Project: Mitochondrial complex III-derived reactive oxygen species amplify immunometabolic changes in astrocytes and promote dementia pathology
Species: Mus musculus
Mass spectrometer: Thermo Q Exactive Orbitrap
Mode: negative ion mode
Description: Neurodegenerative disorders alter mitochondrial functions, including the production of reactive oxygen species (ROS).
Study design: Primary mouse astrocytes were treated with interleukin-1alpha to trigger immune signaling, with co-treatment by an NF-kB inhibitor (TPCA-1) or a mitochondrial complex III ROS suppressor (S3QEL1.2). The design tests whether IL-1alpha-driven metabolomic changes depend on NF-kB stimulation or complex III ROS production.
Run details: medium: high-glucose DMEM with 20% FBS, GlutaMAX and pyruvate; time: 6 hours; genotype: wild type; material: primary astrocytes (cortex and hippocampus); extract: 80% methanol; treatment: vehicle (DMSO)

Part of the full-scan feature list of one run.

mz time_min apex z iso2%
99.020 1.05 7.1e5 - -
134.072 1.05 7.1e5 1 -
92.025 1.05 7.1e5 1 -
138.067 1.05 6.9e5 - -
173.083 1.05 6.3e5 - -
157.052 1.05 6.2e5 - -
135.068 1.05 6.0e5 - -
95.025 1.05 6.0e5 - -
108.057 1.05 5.6e5 - -
162.067 1.05 5.5e5 - -
189.078 1.05 5.2e5 - -
186.078 1.05 5.2e5 - -
144.057 1.05 4.8e5 - -
200.094 1.05 4.7e5 1 -
202.073 1.05 4.7e5 - -
146.072 1.05 4.6e5 - -
141.017 1.07 1.7e6 - -
135.020 1.07 7.2e5 1 -
155.002 1.30 6.8e5 1 -
141.017 1.32 1.8e6 - -
141.017 1.53 1.9e6 - -
141.017 1.62 1.9e6 - -
155.002 1.72 6.3e5 - -
473.282 1.76 1.1e6 1 5
866.591 1.78 1.1e6 1 -
840.575 1.78 1.1e6 1 23
868.606 1.78 6.3e5 1 21
818.591 1.82 1.4e6 1 11
790.563 1.82 7.6e5 1 -
885.549 1.86 4.9e5 1 20
265.148 1.88 3.0e6 1 4
331.264 1.88 1.7e6 1 3
327.233 1.90 3.6e6 1 3
329.248 1.90 2.0e6 1 3
273.127 1.90 1.8e6 2 -
395.243 1.90 1.8e6 1 4
283.264 1.94 1.7e7 1 2
303.233 1.94 9.8e6 1 2
305.248 1.94 1.6e6 1 3
431.220 1.94 6.0e5 1 35
